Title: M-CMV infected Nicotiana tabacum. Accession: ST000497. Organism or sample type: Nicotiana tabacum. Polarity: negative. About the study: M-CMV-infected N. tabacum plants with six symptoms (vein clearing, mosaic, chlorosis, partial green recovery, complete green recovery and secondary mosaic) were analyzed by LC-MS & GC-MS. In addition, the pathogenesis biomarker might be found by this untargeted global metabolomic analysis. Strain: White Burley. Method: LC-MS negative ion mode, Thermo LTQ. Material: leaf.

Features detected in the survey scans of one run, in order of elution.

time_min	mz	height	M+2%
2.82	416.9	1.1e3	-
2.82	329.1	1.0e3	-
2.82	535.4	5.6e2	-
2.83	425.2	1.2e3	-
2.83	766.9	7.9e2	-
2.83	537.3	6.5e2	-
2.83	188.1	6.3e2	-
2.83	426.3	5.9e2	-
2.83	315.1	5.8e2	-
2.83	468.3	4.7e2	-
2.84	178.3	2.2e3	-
2.84	453.3	1.6e3	-
2.84	537.0	1.1e3	-
2.84	372.4	9.1e2	-
2.84	508.3	5.8e2	-
2.84	485.1	5.5e2	-
2.84	389.3	1.0e3	-
2.84	507.2	7.6e2	-
2.84	319.8	6.7e2	-
2.84	417.3	4.9e2	-
2.85	247.1	1.5e3	-
2.85	395.1	1.3e3	-
2.85	248.2	6.4e2	-
2.86	263.0	3.5e3	-
2.86	472.9	2.3e3	-
2.86	303.2	1.5e3	-
2.86	373.1	1.3e3	-
2.86	479.2	1.0e3	-
2.86	326.2	6.6e2	-
2.86	366.4	6.5e2	-
2.86	391.3	6.4e2	-
2.86	701.4	5.9e2	-
2.86	388.4	4.9e2	-
2.87	435.2	1.8e3	-
2.87	499.1	9.9e2	-
2.87	498.4	7.6e2	-
2.87	413.1	7.4e2	-
2.87	649.3	5.5e2	-
2.87	670.3	5.2e2	-
2.87	458.3	5.1e2	-
